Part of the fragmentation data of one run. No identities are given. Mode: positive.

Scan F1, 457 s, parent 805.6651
mz_values: [184.0733, 185.0761, 195.0344, 219.1775, 362.2813, 388.2868, 611.1780, 612.1826, 622.4851, 736.5359, 746.4747, 746.5922, 747.6077, 760.5602, 762.5877, 763.5018, 773.6523, 788.6212, 789.6172, 795.6252, 795.6376, 795.6730, 796.6235, 799.6658, 800.6424, 800.6724, 805.6675]
intensity_values: [20, 1, 1, 1, 1, 1, 2, 1, 1, 1, 2, 1, 8, 1, 1, 1, 1, 2, 2, 1, 1, 1, 1, 1, 1, 1, 100]

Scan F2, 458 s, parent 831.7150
mz_values: [184.0730, 773.6488]
intensity_values: [47, 100]

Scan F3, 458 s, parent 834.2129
mz_values: [147.0651, 149.0462, 184.0724, 221.0851, 281.0520, 341.0152, 355.0717, 400.9853, 415.0361, 460.9485, 475.0072, 489.0564, 534.9694, 549.0239, 608.9912, 623.0408, 637.0908, 650.5797, 651.5259, 651.5809, 651.6017, 697.0544, 711.1133, 727.1442, 774.5775, 775.5234, 775.5837, 776.6176, 785.1173, 799.1866, 801.1656, 817.1904, 834.2201]
intensity_values: [5, 2, 11, 15, 5, 3, 6, 11, 6, 8, 7, 7, 36, 9, 13, 31, 3, 6, 5, 3, 2, 12, 45, 34, 5, 7, 11, 6, 7, 16, 2, 100, 90]

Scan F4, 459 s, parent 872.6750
mz_values: [184.0732, 814.6286]
intensity_values: [11, 100]

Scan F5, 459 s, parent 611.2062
mz_values: [73.0486, 147.0666, 221.0847, 222.0855, 266.9998, 267.9999, 281.0517, 282.0526, 285.0102, 311.2596, 312.2614, 313.2738, 314.2783, 326.9656, 327.9663, 337.2742, 338.2769, 339.2898, 340.2952, 355.0707, 356.0715, 371.1031, 372.1021, 400.9852, 401.9852, 415.0383, 416.0361, 490.0579, 575.5041, 576.5069, 578.1278, 594.5234, 609.2254]
intensity_values: [4, 4, 17, 11, 14, 12, 17, 16, 3, 2, 2, 13, 12, 2, 3, 11, 12, 2, 3, 69, 100, 2, 4, 6, 13, 4, 9, 5, 5, 50, 8, 2, 2]

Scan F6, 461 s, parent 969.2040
mz_values: [147.0671, 184.0732, 221.0827, 222.0841, 281.0490, 355.0740, 445.1085, 460.9629, 461.9557, 474.9929, 534.9661, 535.0090, 535.9662, 594.9410, 595.9187, 595.9398, 624.0418, 669.9525, 683.0004, 684.0044, 684.0297, 757.0285, 758.0249, 774.6166, 774.6736, 775.6451, 775.6780, 845.0741, 845.1088, 846.0987, 861.1282, 862.1329, 934.1788, 952.1677, 952.1977, 969.2075]
intensity_values: [3, 4, 5, 4, 3, 3, 3, 5, 4, 4, 3, 3, 6, 3, 3, 2, 3, 20, 11, 5, 5, 6, 36, 3, 11, 4, 4, 3, 11, 99, 16, 80, 3, 15, 14, 100]

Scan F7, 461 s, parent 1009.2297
mz_values: [59.0616, 184.0741, 185.0767, 417.1774, 639.5742, 663.4661, 814.6293, 815.6396, 815.7175, 1009.2375]
intensity_values: [2, 12, 3, 3, 3, 5, 100, 99, 3, 63]

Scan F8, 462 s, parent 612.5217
mz_values: [221.0853, 223.0831, 267.0006, 268.9976, 281.0517, 283.0491, 313.2722, 314.2769, 315.2807, 337.2728, 338.2770, 339.2812, 355.0703, 356.0716, 357.0669, 402.9831, 417.0351, 576.5067, 577.5098, 579.1213, 595.5203]
intensity_values: [5, 2, 3, 4, 4, 4, 6, 9, 6, 3, 6, 6, 15, 9, 28, 4, 2, 3, 100, 3, 3]

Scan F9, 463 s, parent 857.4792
mz_values: [116.9684, 184.0721, 195.0361, 495.2627, 551.3255, 799.6616, 857.4780]
intensity_values: [3, 6, 58, 2, 1, 41, 100]

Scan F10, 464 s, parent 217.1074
mz_values: [55.0582, 83.0512, 98.9758, 101.0634, 111.0461, 113.0580, 115.9674, 127.0730, 133.9760, 155.0694, 157.0261, 157.9763, 158.0127, 173.0802, 175.9852, 199.0981, 217.1083]
intensity_values: [9, 5, 10, 6, 22, 3, 8, 6, 10, 51, 2, 11, 2, 39, 23, 13, 100]

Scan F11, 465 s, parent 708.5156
mz_values: [383.1396, 439.2009, 495.2671, 551.3275, 607.3908, 663.4512, 667.2415, 708.5064]
intensity_values: [2, 4, 19, 22, 36, 64, 19, 100]

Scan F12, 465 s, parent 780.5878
mz_values: [146.9804, 184.0723, 294.3166, 307.3004, 315.2705, 389.3057, 392.2908, 448.3143, 512.3151, 575.4984, 597.4838, 639.5659, 721.4644, 721.5026, 762.5603, 762.6000, 778.0684, 780.5837]
intensity_values: [1, 1, 1, 1, 1, 23, 11, 1, 3, 1, 3, 9, 3, 1, 1, 1, 1, 100]

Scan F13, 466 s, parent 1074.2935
mz_values: [281.0648, 282.0452, 355.0724, 356.0719, 357.0609, 371.1023, 372.0883, 373.0980, 429.0632, 429.0891, 430.0872, 430.1038, 431.0860, 445.1045, 446.1151, 447.1017, 504.0939, 505.0882, 520.1537, 801.1742, 880.4377, 1039.2622, 1074.2925]
intensity_values: [2, 2, 7, 4, 3, 14, 4, 5, 2, 3, 1, 2, 5, 5, 1, 3, 2, 5, 1, 1, 2, 7, 100]

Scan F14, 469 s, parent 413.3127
mz_values: [86.0952, 87.0438, 104.1068, 148.8903, 162.9470, 184.0766, 232.9845, 250.9919, 264.2753, 268.9964, 293.0030, 311.0151, 353.0280, 353.0536, 396.2770, 404.3074, 413.3084]
intensity_values: [2, 7, 4, 4, 16, 3, 94, 25, 15, 6, 87, 51, 33, 3, 20, 22, 100]

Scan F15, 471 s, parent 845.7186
mz_values: [184.0738, 787.6661, 845.7172]
intensity_values: [18, 100, 14]

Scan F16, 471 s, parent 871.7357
mz_values: [184.0737, 813.6807, 871.7335]
intensity_values: [16, 100, 12]

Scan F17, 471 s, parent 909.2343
mz_values: [184.0746, 221.0853, 222.0854, 281.0525, 282.0514, 341.0179, 342.0192, 355.0692, 356.0717, 371.0998, 372.0987, 429.0883, 430.0846, 445.1192, 446.1160, 475.0019, 475.9958, 489.0485, 490.0664, 503.0975, 535.9702, 564.0687, 608.9901, 609.9594, 609.9835, 623.0374, 624.0134, 698.0555, 786.1212, 802.1599, 812.1595, 850.6277, 850.6602, 851.6617, 892.2016, 909.2342]
intensity_values: [2, 3, 2, 4, 3, 3, 2, 7, 6, 8, 5, 4, 3, 5, 4, 2, 2, 2, 2, 1, 2, 1, 2, 2, 3, 1, 2, 9, 20, 17, 2, 2, 8, 10, 5, 100]

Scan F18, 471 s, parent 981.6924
mz_values: [184.0729, 787.6660, 981.6899]
intensity_values: [12, 100, 22]

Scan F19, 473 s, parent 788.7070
mz_values: [125.0002, 184.0735, 185.0766, 770.6601, 786.1391]
intensity_values: [3, 100, 23, 7, 5]

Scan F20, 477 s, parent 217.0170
mz_values: [55.0570, 83.0509, 89.0600, 98.9761, 101.0605, 111.0439, 115.9633, 133.9746, 155.0701, 157.0174, 157.9745, 158.0142, 173.0807, 175.9856, 193.9971, 199.0968, 217.0179]
intensity_values: [2, 3, 1, 3, 1, 5, 2, 2, 10, 1, 1, 1, 10, 6, 1, 1, 100]

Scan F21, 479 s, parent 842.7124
mz_values: [59.0628, 184.0727, 185.0760, 604.6000, 680.6458, 766.6537, 784.5816, 813.6833, 824.6946, 835.6613, 842.7115]
intensity_values: [3, 27, 2, 5, 2, 11, 87, 2, 3, 7, 100]

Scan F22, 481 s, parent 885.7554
mz_values: [184.0741, 786.5778, 825.6456, 826.6570, 826.6781, 827.6831, 885.7621]
intensity_values: [14, 3, 4, 2, 2, 100, 10]

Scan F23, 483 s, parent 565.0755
mz_values: [116.9695, 195.0361, 268.9490, 295.0007, 310.9981, 329.0112, 371.0547, 445.0014, 551.6367, 565.0764]
intensity_values: [3, 25, 2, 3, 6, 12, 100, 3, 16, 13]

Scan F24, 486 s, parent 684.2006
mz_values: [73.0493, 147.0660, 149.0451, 207.0330, 221.0848, 223.0638, 225.0430, 239.0954, 266.9993, 281.0516, 285.0106, 295.1031, 299.0616, 324.9867, 341.0175, 355.0699, 359.0287, 400.9849, 415.0371, 429.0874, 445.1198, 475.0028, 489.0551, 563.0703, 651.1412, 682.0026, 684.1995]
intensity_values: [4, 7, 3, 12, 28, 2, 5, 2, 11, 19, 2, 8, 3, 5, 52, 61, 13, 14, 3, 100, 4, 5, 7, 2, 3, 4, 81]

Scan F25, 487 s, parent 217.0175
mz_values: [55.0570, 57.9383, 59.0496, 83.0494, 83.0867, 98.9773, 101.0585, 111.0448, 111.8503, 115.9615, 115.9706, 116.9495, 127.0751, 129.0503, 133.9735, 144.9524, 155.0725, 157.0238, 173.0807, 174.9760, 175.9805, 175.9926, 176.0056, 199.0921, 217.0197]
intensity_values: [3, 1, 1, 5, 1, 6, 2, 8, 1, 1, 2, 1, 1, 1, 5, 1, 12, 2, 13, 1, 3, 3, 1, 1, 100]

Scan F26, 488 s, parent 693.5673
mz_values: [59.0637, 59.0708, 59.0843, 295.1822, 295.1980, 321.2180, 358.0696, 360.0660, 436.0963, 576.5764, 633.4679, 693.5717]
intensity_values: [10, 2, 2, 2, 4, 11, 2, 9, 3, 22, 61, 100]

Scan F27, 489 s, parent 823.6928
mz_values: [640.5967, 764.5898]
intensity_values: [50, 100]

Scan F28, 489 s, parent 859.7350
mz_values: [184.0730, 801.6789, 859.7268]
intensity_values: [18, 100, 18]

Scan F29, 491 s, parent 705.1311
mz_values: [59.0629, 195.0437, 345.0262, 450.9802, 626.9860, 627.0137, 628.5792, 628.9802, 705.1342]
intensity_values: [3, 1, 1, 3, 2, 1, 1, 1, 100]

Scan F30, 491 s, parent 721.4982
mz_values: [59.0631, 100.1129, 101.1169, 195.0308, 317.2166, 370.3570, 580.5416, 659.5021, 661.5043, 686.6933, 703.4873, 721.5030]
intensity_values: [3, 6, 2, 1, 2, 1, 11, 1, 2, 2, 2, 100]

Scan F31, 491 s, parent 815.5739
mz_values: [116.9690, 184.0733, 185.0759, 186.0764, 195.0358, 797.6757, 813.0869]
intensity_values: [3, 100, 11, 4, 62, 5, 4]

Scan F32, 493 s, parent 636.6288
mz_values: [59.0634, 109.0995, 195.0362, 250.2551, 263.2334, 264.2644, 265.2503, 282.2808, 283.2634, 319.2602, 337.2744, 339.2910, 341.3102, 429.3659, 430.3925, 442.3050, 472.9703, 539.4168, 556.4316, 556.4495, 576.9742, 578.5827, 601.5175, 618.5818, 618.6186, 619.0388, 619.3428, 619.5444, 619.6142, 636.6368]
intensity_values: [16, 1, 1, 2, 1, 10, 1, 1, 3, 1, 13, 13, 2, 2, 3, 2, 4, 2, 1, 3, 1, 3, 52, 4, 22, 1, 5, 9, 2, 100]

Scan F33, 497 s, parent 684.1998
mz_values: [73.0482, 147.0657, 207.0321, 221.0844, 225.0434, 266.9990, 281.0512, 295.1031, 324.9863, 341.0180, 355.0706, 359.0284, 400.9843, 429.0884, 445.1210, 475.0026, 489.0591, 684.2026]
intensity_values: [1, 1, 2, 5, 1, 2, 3, 1, 1, 18, 12, 2, 2, 28, 1, 1, 1, 100]

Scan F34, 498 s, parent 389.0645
mz_values: [116.9685, 134.9783, 195.0365, 371.0540, 389.0648]
intensity_values: [26, 3, 100, 19, 7]

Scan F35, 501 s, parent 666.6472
mz_values: [59.0638, 311.2940, 337.2779, 339.3020, 369.3027, 369.3422, 630.6066, 631.5609, 648.6226, 649.5952, 666.6401]
intensity_values: [2, 19, 2, 1, 1, 4, 1, 13, 5, 1, 100]

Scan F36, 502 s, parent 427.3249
mz_values: [101.0629, 118.9214, 118.9334, 162.9462, 180.9575, 232.9917, 240.0316, 264.2618, 264.2798, 308.2133, 409.3119, 410.2804, 410.2967, 418.3286, 418.8349, 427.3287]
intensity_values: [2, 1, 2, 8, 4, 8, 8, 3, 7, 2, 3, 3, 3, 25, 3, 100]

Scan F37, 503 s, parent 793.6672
mz_values: [59.0620, 59.0686, 184.0722, 520.4050, 735.5570, 735.5812, 758.7517, 793.6596]
intensity_values: [2, 1, 10, 2, 2, 9, 4, 100]

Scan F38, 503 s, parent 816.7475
mz_values: [125.0004, 184.0731, 185.0764, 758.5710, 798.6877, 814.0755]
intensity_values: [4, 100, 28, 4, 11, 6]

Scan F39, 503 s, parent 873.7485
mz_values: [184.0734, 815.6971, 873.7450]
intensity_values: [15, 100, 16]

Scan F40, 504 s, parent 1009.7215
mz_values: [184.0733, 815.6967, 1009.7217]
intensity_values: [12, 100, 22]

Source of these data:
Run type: pooled QC
Method: positive mode
Data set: Metabolomics Workbench ST000695 - GNPS - Pilot metabolomics study of aromatase inhibitor associated arthralgias
Tags: Metabolomics Workbench, ST000695, MS analysis
Accession: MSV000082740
